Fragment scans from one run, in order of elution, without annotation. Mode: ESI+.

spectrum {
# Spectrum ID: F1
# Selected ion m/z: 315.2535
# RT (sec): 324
137.135=564 156.180=526 178.999=615 187.056=538 188.051=461 214.928=461
234.876=603 235.126=590 237.098=449 237.880=538 238.150=449 240.277=628
249.221=577 257.108=461 270.157=654 285.924=513 295.954=449 313.167=513
313.209=1000 313.343=564
}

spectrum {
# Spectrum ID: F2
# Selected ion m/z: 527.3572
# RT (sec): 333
132.988=325 164.104=537 177.124=397 185.053=371 186.085=1000 187.089=272
197.120=404 213.015=265 223.128=483 232.980=258 269.095=305 321.030=285
324.989=265 374.045=305 387.241=278 396.204=318 397.216=570 397.863=318
414.226=616 442.974=325 467.845=291 496.263=331 500.475=298 511.266=345
524.266=272 525.278=609 525.332=345 525.419=258
}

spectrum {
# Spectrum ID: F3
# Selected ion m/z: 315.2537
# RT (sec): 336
121.062=439 121.104=451 129.057=574 145.014=488 159.907=476 172.060=512
176.960=476 180.953=488 188.920=549 214.916=500 240.104=525 247.058=451
250.039=488 256.139=549 261.186=476 264.911=585 266.091=537 267.925=451
272.139=1000 277.217=574 280.212=427 281.152=659 290.149=525 295.225=476
296.348=610 312.333=500 313.153=463 313.213=781
}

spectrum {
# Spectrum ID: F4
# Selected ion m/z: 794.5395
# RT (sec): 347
143.085=430 226.960=544 289.211=377 325.381=307 349.128=544 363.237=316
400.101=325 465.245=325 475.226=333 482.201=360 494.257=439 537.844=316
544.329=430 563.338=325 590.969=368 604.156=421 623.398=316 625.345=272
627.429=517 628.132=351 673.877=342 686.363=351 722.420=1000 723.419=517
729.446=307 738.471=342 748.504=325
}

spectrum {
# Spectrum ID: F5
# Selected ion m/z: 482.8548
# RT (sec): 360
109.101=350 119.086=333 152.101=374 158.958=325 191.139=301 195.127=447
221.136=358 235.132=309 247.208=406 255.054=423 258.143=447 261.141=317
266.962=398 291.236=431 292.238=415 325.198=309 331.128=390 334.249=390
347.252=309 401.220=398 411.226=813 411.727=309 470.272=342 474.308=1000
480.374=699 480.742=358 481.258=610 481.349=390
}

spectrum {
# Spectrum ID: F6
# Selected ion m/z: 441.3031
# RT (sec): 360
86.910=451 121.067=473 144.079=517 178.016=528 179.109=594 217.198=615
219.179=539 232.121=484 287.140=495 288.917=583 341.231=495 355.174=473
367.192=615 371.162=506 374.184=495 386.326=571 388.927=583 394.955=583
398.916=462 415.114=506 419.374=462 433.813=615 434.804=473 435.530=495
438.755=1000 439.138=462 439.276=693 439.718=594
}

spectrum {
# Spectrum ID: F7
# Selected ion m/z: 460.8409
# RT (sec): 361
109.097=322 117.069=347 133.090=471 170.051=347 184.107=471 232.136=355
233.062=347 234.139=331 246.105=347 255.166=496 257.144=331 258.905=355
292.153=421 300.960=405 311.202=430 314.687=405 331.164=339 334.213=372
347.156=364 389.208=331 389.712=372 400.121=339 418.727=438 439.205=479
449.794=347 452.289=1000 452.790=735 453.290=479
}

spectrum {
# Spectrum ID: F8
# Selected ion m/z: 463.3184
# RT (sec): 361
127.149=775 133.086=333 178.138=341 196.129=442 208.989=326 243.149=341
271.160=388 276.153=395 309.187=326 321.244=326 379.953=310 389.215=566
391.215=481 395.390=333 400.220=349 403.240=318 406.335=318 407.207=326
412.855=411 437.255=318 441.523=527 442.276=380 452.293=1000 452.783=760
453.291=403 460.762=620 460.790=705 461.285=473
}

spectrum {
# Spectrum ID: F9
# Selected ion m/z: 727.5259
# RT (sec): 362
121.064=868 135.004=755 264.105=679 301.115=811 326.214=679 335.127=811
379.240=830 417.225=830 435.219=792 454.729=755 463.243=679 510.245=887
534.232=1000 573.987=811 627.872=736 644.749=679 649.370=660 655.363=698
723.492=623 724.513=585 724.616=849
}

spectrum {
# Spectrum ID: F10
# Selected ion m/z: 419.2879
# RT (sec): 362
128.159=672 138.069=776 142.065=724 149.025=655 149.066=879 169.079=897
173.077=603 177.135=707 201.093=621 219.117=776 221.133=914 221.826=759
222.916=827 227.124=603 290.943=672 301.153=793 309.883=690 328.143=655
331.175=690 335.181=742 338.274=1000 358.214=655 399.751=690 416.234=603
416.299=742 417.239=586
}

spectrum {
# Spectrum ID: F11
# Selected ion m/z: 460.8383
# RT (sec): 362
121.066=747 127.037=554 133.089=530 159.113=603 166.094=603 210.116=747
219.011=590 254.143=578 265.864=518 267.183=554 287.862=675 293.205=506
295.191=554 311.191=626 316.940=518 324.301=518 333.208=506 333.713=590
351.358=578 368.112=518 379.197=506 386.725=566 389.210=506 389.728=1000
393.212=554 409.240=566 452.289=843 452.787=566
}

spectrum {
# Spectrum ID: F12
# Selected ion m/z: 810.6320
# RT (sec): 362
117.065=352 122.069=352 133.085=800 134.092=467 140.066=400 149.127=343
177.111=362 204.144=343 247.203=657 248.208=343 259.937=390 291.231=1000
291.279=409 303.145=371 327.952=362 358.915=419 374.280=448 416.925=505
460.254=362 553.304=467 577.888=438 591.254=343 604.929=343 648.361=381
712.806=400 793.532=371 794.524=438 807.496=362
}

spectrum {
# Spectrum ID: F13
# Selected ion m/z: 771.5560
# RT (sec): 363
128.951=667 133.986=710 178.132=506 215.088=463 271.150=441 356.089=559
400.133=473 447.320=516 451.108=537 456.326=537 490.226=473 508.224=516
538.103=506 565.858=452 586.203=506 592.895=516 602.860=441 655.235=452
656.693=484 705.524=559 723.450=463 731.248=581 749.522=473 752.816=570
767.534=1000 767.680=506 768.536=796 769.418=495
}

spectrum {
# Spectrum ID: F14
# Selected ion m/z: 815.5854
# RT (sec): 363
147.996=607 158.960=607 205.171=821 226.950=1000 276.110=464 291.225=416
303.090=798 316.883=429 402.217=416 443.859=500 450.879=429 479.269=452
536.295=333 550.288=416 556.252=429 609.305=357 661.172=440 677.063=500
692.424=559 729.441=548 730.387=488 734.410=464 776.427=416 781.365=429
811.543=524 812.567=286 813.365=548
}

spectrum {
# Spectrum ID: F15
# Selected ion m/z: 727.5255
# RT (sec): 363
191.139=476 200.104=476 214.120=781 226.950=488 227.124=525 230.901=500
248.211=427 258.895=439 259.119=585 335.126=768 336.125=561 337.305=634
339.157=634 339.245=683 375.197=891 435.219=537 463.234=561 482.297=537
558.309=500 619.102=464 625.197=634 631.297=525 643.334=537 681.419=439
723.401=525 723.519=488 724.497=1000 725.367=464
}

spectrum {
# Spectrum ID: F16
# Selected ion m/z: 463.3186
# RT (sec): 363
81.964=452 93.067=426 164.094=565 188.106=452 211.134=356 234.081=356
254.140=478 265.163=435 276.113=417 284.187=443 327.109=356 328.161=452
333.220=504 333.714=522 389.206=374 389.705=391 390.223=374 419.170=348
435.148=391 437.014=417 440.156=365 453.294=409 459.170=383 460.283=504
460.804=678 461.206=374 461.283=1000 461.346=383
}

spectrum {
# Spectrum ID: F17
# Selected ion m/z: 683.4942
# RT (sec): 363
205.052=944 257.134=660 276.951=736 318.241=736 321.241=849 348.165=717
359.201=755 375.274=906 384.876=830 394.963=755 436.220=698 444.135=811
463.769=1000 465.313=755 490.173=698 503.846=679 546.844=793 552.232=774
556.683=811 577.166=774 600.976=887 608.232=755 619.379=679 621.387=736
622.320=736 636.674=887 679.462=679 681.414=717
}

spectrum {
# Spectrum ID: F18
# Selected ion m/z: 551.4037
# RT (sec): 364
44.937=768 113.966=750 121.062=804 155.065=982 185.080=768 200.101=840
205.077=768 206.096=804 226.953=768 242.906=982 277.183=911 287.140=857
291.170=732 321.126=750 330.197=786 330.917=732 337.122=768 375.860=965
379.306=750 421.255=911 424.853=786 479.269=965 485.830=804 521.250=732
530.426=840 540.793=750 547.379=857 549.340=1000
}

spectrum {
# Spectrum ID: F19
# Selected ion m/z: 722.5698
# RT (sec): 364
127.151=418 133.084=926 147.075=393 177.114=320 199.089=467 209.118=303
222.144=451 226.965=402 239.177=426 247.203=459 284.207=328 291.234=1000
335.119=590 353.196=377 387.915=320 404.055=377 429.187=361 431.209=303
441.794=426 585.250=320 607.236=328 608.203=311 622.722=311 629.668=303
657.356=303 705.486=533 707.407=328 720.386=475
}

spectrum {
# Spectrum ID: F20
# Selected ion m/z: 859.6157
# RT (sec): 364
121.062=822 133.981=613 147.082=629 189.092=1000 226.954=758 265.160=629
362.168=822 443.817=629 451.784=678 497.816=597 505.093=597 524.229=661
549.322=871 575.035=678 597.308=629 650.821=678 677.322=807 681.887=694
706.910=629 713.395=871 759.947=629 796.827=613 802.770=758 809.572=678
833.401=661 855.588=968 856.528=645 856.585=968
}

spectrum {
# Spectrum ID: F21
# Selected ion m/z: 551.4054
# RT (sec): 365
90.975=453 133.094=495 135.008=402 171.062=412 186.086=423 214.079=433
243.068=505 244.127=464 271.156=577 284.207=423 303.156=587 335.115=505
352.841=412 384.966=464 397.089=453 399.830=505 418.889=577 463.174=464
483.836=453 493.254=598 507.233=505 508.965=1000 517.829=443 520.005=423
526.996=505 536.998=495 545.291=412 549.249=423
}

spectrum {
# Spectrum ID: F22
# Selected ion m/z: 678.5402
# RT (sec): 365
103.055=327 121.067=327 129.068=277 132.984=283 133.087=296 144.995=296
147.092=296 161.143=384 163.150=302 165.092=277 226.118=302 247.203=1000
287.154=302 289.265=283 291.235=371 292.241=277 374.900=403 417.188=277
430.924=346 443.083=264 452.956=270 485.063=334 517.318=340 652.126=277
659.424=334 661.367=270 661.453=535 661.766=264
}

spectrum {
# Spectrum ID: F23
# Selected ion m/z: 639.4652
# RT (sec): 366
150.098=623 174.042=971 183.096=710 200.098=652 227.124=739 244.174=710
292.234=681 311.149=638 319.133=913 323.012=638 359.220=884 364.269=638
365.003=609 373.011=623 382.183=638 386.936=638 393.205=623 487.138=623
489.231=681 495.293=609 513.261=681 550.811=609 551.213=638 553.302=986
619.429=870 622.216=783 622.280=652 636.446=1000
}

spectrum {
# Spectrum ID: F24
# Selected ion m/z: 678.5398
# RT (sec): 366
132.054=215 133.084=426 139.074=251 147.078=205 177.114=251 209.112=226
214.120=210 223.153=200 246.924=200 247.200=277 260.132=205 261.218=236
282.954=210 291.232=236 342.180=205 353.207=205 364.801=251 365.284=210
372.185=308 398.252=277 484.756=221 557.792=205 581.213=308 593.215=205
611.336=215 613.377=221 661.450=1000 662.450=323
}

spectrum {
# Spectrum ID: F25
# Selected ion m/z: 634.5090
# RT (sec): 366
141.047=625 149.046=578 177.130=656 206.007=640 247.209=593 285.245=625
335.128=719 335.259=625 336.257=750 341.205=703 357.156=593 376.706=906
391.191=812 413.340=593 426.179=593 500.155=593 507.242=672 509.315=640
524.744=640 530.756=609 546.300=687 567.301=672 568.844=640 569.096=844
615.305=734 617.427=1000 618.423=625 631.378=797
}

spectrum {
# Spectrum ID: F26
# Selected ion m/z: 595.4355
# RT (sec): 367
184.107=434 200.107=444 202.988=422 215.091=411 235.154=456 243.117=767
244.122=589 248.204=444 279.128=422 347.167=400 364.193=645 372.158=389
402.197=478 467.893=389 469.227=400 478.263=400 502.811=411 509.270=1000
523.291=611 524.298=444 530.504=467 539.313=456 549.766=389 551.353=422
559.311=411 575.391=400 581.136=434 593.409=511
}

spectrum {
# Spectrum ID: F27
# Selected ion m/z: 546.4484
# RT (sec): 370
133.089=190 145.115=240 177.117=198 188.062=178 214.059=178 221.139=256
247.205=550 289.258=227 291.224=289 301.140=322 302.145=169 311.307=190
315.174=240 316.182=182 347.171=186 363.062=186 381.040=178 381.328=182
396.887=236 403.228=318 404.240=380 423.119=194 487.235=178 503.288=178
527.003=277 527.995=203 529.370=1000 530.376=446
}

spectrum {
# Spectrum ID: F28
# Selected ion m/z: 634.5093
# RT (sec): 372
119.050=180 121.064=310 133.086=854 165.089=260 167.108=180 171.065=171
177.110=332 193.123=180 210.115=168 216.102=199 221.136=415 229.205=199
247.204=763 265.161=313 266.169=187 291.233=497 292.236=408 294.241=212
309.186=234 335.258=266 372.216=187 460.681=190 491.282=367 553.303=304
573.391=174 617.427=1000 618.432=608 620.425=234
}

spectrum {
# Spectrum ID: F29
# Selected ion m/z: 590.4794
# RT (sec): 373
117.073=71 119.087=60 121.064=93 127.035=57 133.083=103 135.080=65
147.079=68 149.097=152 177.113=81 179.124=62 221.134=87 243.124=110
247.204=389 248.208=85 265.166=72 291.230=118 292.231=75 292.275=71
315.174=85 359.224=59 447.253=77 485.335=68 509.269=214 529.383=83
573.300=71 573.398=1000 574.406=433 575.406=174
}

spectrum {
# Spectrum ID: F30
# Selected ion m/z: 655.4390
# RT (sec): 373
166.045=521 222.898=576 224.949=767 249.133=479 285.171=617 313.280=548
317.173=740 321.826=507 327.225=548 327.365=479 360.950=562 390.243=630
401.105=534 445.076=562 453.262=479 462.194=521 481.227=589 512.297=603
514.750=548 567.331=479 570.383=479 595.389=521 611.346=877 612.332=493
621.188=754 639.273=479 651.771=534 653.386=1000
}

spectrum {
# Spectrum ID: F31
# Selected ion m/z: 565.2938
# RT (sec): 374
131.104=372 144.990=372 173.072=389 205.970=398 238.953=363 266.075=389
289.170=389 299.174=363 315.153=380 329.150=389 371.199=363 449.220=487
450.248=442 463.170=451 478.223=487 487.209=434 489.487=372 493.187=407
519.239=557 521.213=1000 522.218=504 536.230=681 537.238=513 547.229=575
550.225=841 551.219=611 562.280=398 563.360=416
}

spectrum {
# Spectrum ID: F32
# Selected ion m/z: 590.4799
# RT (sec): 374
107.090=55 121.066=106 131.109=59 133.086=129 147.081=95 155.065=70
170.103=66 175.098=91 177.110=114 178.130=62 200.101=102 221.153=84
243.114=57 247.206=334 248.204=62 273.221=69 289.219=80 291.229=235
292.235=78 369.740=58 447.258=293 448.256=62 485.345=93 509.272=164
572.371=57 573.398=1000 574.403=323 575.407=119
}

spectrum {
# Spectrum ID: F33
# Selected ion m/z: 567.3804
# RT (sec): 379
140.066=360 154.118=351 232.191=333 233.068=351 236.961=351 237.091=369
266.903=351 313.266=396 331.131=360 337.100=478 348.942=351 358.131=369
370.253=369 405.300=351 421.255=505 423.291=405 429.026=540 435.863=378
437.272=387 447.434=351 453.236=495 497.271=423 527.328=369 527.977=649
547.230=351 564.286=559 565.243=1000 565.326=622
}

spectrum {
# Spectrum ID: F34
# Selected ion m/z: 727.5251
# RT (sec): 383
177.106=146 203.178=101 286.314=133 288.157=98 289.157=109 301.146=117
315.181=101 341.227=106 356.946=127 371.103=111 411.711=106 417.115=109
433.224=109 442.309=154 483.377=111 495.714=119 513.753=101 515.308=260
529.789=101 612.359=157 613.358=355 615.369=119 625.412=133 640.405=111
664.292=109 674.466=138 690.791=119 725.445=1000
}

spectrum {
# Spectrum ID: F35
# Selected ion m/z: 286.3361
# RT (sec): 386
110.096=385 116.104=331 151.153=454 158.965=369 219.984=315 220.938=647
229.225=369 239.162=308 266.081=354 268.301=515 269.262=277 270.255=292
284.163=446 284.289=846 284.333=1000
}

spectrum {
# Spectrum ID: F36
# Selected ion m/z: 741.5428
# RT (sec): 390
109.100=521 116.061=493 146.068=493 152.895=726 199.128=521 215.140=657
221.154=630 268.958=561 285.194=479 321.126=493 343.229=616 375.189=630
419.177=548 424.057=548 468.908=493 545.160=507 560.846=493 607.550=616
641.351=493 654.104=479 693.917=671 696.004=767 729.789=616 737.522=1000
738.508=548 739.531=521
}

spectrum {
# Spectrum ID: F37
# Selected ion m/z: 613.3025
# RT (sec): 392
227.199=198 300.911=212 327.210=274 384.165=203 403.231=222 420.254=236
433.245=226 434.244=217 443.762=226 447.219=212 474.180=340 503.207=212
506.234=236 507.331=222 515.178=245 525.194=226 532.246=363 533.247=505
534.264=1000 535.257=396 546.787=217 558.290=274 585.251=226 604.404=212
609.390=208 610.414=278 611.229=957 611.358=382
}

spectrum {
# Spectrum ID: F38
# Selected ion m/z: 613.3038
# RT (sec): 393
122.097=381 133.096=297 227.956=264 421.230=290 433.229=542 434.247=484
448.271=497 461.246=297 492.206=329 505.214=290 506.267=439 506.722=374
514.239=271 519.111=381 519.239=574 532.246=445 533.255=729 534.262=1000
535.259=451 535.304=323 542.849=297 572.085=329 584.211=484 585.252=387
586.251=780 610.390=484 611.235=807 611.534=290
}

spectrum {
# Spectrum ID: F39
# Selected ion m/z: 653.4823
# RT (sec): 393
136.007=1000 153.163=716 170.186=766 171.057=650 211.065=650 251.090=716
321.144=716 333.031=750 345.230=766 350.191=750 351.238=783 352.156=834
398.132=766 426.215=816 445.881=666 466.240=666 500.309=783 521.226=700
521.298=683 527.226=683 533.192=716 542.756=650 587.880=683 595.373=766
631.292=683 637.391=733 650.463=733 651.458=750
}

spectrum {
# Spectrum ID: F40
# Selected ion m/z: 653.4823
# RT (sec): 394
139.108=442 155.058=523 170.149=616 175.101=465 215.167=663 251.232=500
259.106=918 261.224=604 273.129=500 336.972=442 343.221=465 361.255=477
362.114=593 385.191=442 391.190=442 392.025=511 509.233=535 530.388=698
535.271=453 543.219=477 549.424=523 566.226=581 571.837=488 575.426=442
610.304=604 650.461=477 651.433=523 651.896=1000
}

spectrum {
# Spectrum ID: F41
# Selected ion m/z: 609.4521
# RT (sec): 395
146.078=321 158.970=303 176.109=297 320.121=267 381.199=261 385.137=267
386.122=309 419.224=297 434.248=843 460.223=255 461.226=376 478.954=255
499.798=273 505.228=303 505.294=255 506.261=352 519.230=551 520.099=255
525.190=261 534.259=1000 536.275=291 547.099=339 585.256=358 598.348=267
606.411=388 607.299=261 607.373=358 607.453=279
}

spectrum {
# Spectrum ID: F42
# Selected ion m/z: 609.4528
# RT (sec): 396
227.124=175 231.109=163 244.111=159 287.146=159 355.060=163 372.161=187
385.164=179 419.221=278 434.244=175 447.208=171 459.229=187 461.225=230
488.504=190 496.870=163 512.237=179 519.247=266 525.213=183 533.243=234
534.263=1000 534.369=167 539.580=179 550.198=183 585.245=373 586.491=175
591.344=202 598.791=183 607.313=266 607.439=230
}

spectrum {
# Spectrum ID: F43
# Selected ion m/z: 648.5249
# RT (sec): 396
133.084=634 136.088=971 158.962=662 199.139=549 214.117=676 261.219=605
264.917=605 287.153=662 297.232=577 319.143=718 334.245=563 375.200=620
382.277=577 419.226=591 420.184=577 420.878=577 428.889=549 486.277=549
528.730=788 535.851=577 541.699=1000 544.741=676 583.310=577 597.540=634
613.247=591 619.799=746 635.779=774 645.338=662
}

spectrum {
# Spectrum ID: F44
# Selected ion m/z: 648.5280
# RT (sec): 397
95.086=377 133.086=385 147.082=352 147.996=418 175.091=361 191.108=410
220.917=393 226.951=434 233.943=475 261.226=393 267.879=369 279.155=328
284.874=377 292.958=328 305.251=443 349.278=328 362.930=385 370.144=385
401.091=402 419.915=467 519.840=344 612.291=344 625.389=361 631.438=1000
632.445=836 633.459=344 637.365=418 646.447=377
}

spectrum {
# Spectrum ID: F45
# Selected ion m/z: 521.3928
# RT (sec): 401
142.060=438 171.061=1000 226.890=573 238.027=483 268.922=562 302.888=461
319.231=517 341.932=494 376.249=449 395.479=764 409.234=472 424.482=505
442.203=461 444.310=551 447.201=461 451.216=640 454.167=505 460.153=505
464.297=517 475.805=551 480.501=539 481.797=573 491.199=472 497.948=652
498.502=618 504.303=640 507.505=528 507.998=753
}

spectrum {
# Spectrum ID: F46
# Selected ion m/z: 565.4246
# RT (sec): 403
124.941=328 133.086=343 142.059=433 160.075=395 170.092=366 173.079=373
188.075=373 199.096=888 226.949=470 227.126=395 271.149=455 294.848=351
303.130=552 358.276=343 407.217=582 421.234=1000 422.242=560 465.240=381
466.274=366 479.244=701 486.306=388 487.681=366 494.257=701 499.067=358
512.133=336 549.264=336 561.405=440 562.426=366
}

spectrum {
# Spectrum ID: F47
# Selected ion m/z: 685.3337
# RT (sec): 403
167.020=344 280.178=377 288.918=336 291.240=353 302.092=492 308.975=336
325.167=393 360.223=418 383.092=336 397.175=475 413.269=361 461.217=353
472.257=336 525.213=418 532.245=402 533.258=377 569.882=393 577.226=369
597.218=385 606.285=615 611.231=549 612.234=418 613.253=516 617.526=434
627.256=410 642.771=328 666.446=385 683.437=1000
}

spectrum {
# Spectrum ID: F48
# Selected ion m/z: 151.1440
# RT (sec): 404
119.073=64 120.081=80 121.162=70 131.037=118 134.096=184 135.103=1000
136.108=84 149.110=84
}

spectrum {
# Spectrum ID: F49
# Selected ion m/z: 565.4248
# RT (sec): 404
142.062=722 155.082=684 156.073=620 158.959=582 186.080=658 200.098=582
224.089=557 226.949=911 270.975=569 294.926=532 300.292=595 354.272=658
355.239=532 362.926=772 392.217=595 421.239=671 449.265=582 452.793=532
458.818=519 465.236=949 479.245=1000 494.269=873 495.262=519 498.489=557
499.351=519 505.449=595 545.381=532 561.428=722
}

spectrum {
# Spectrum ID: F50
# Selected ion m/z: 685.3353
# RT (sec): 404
164.076=342 185.128=253 201.123=253 261.063=285 292.117=297 448.215=285
452.853=278 458.243=285 460.219=418 487.197=278 487.281=310 525.198=278
534.266=259 550.258=323 553.242=253 572.078=310 577.240=278 606.297=411
607.276=462 611.238=538 612.246=652 613.236=620 614.251=323 617.115=266
677.391=291 682.424=266 682.897=316 683.433=1000
}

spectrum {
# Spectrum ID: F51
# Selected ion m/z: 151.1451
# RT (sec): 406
120.081=133 132.000=124 132.080=133 134.096=317 135.102=1000 136.105=411
148.107=124
}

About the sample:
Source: Cyanobacteria
MS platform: maXis
Preparation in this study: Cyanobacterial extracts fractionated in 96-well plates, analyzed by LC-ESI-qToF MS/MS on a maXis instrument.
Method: LC-ESI-qToF MS/MS, maXis
Project: Cyanobacteria
Accession: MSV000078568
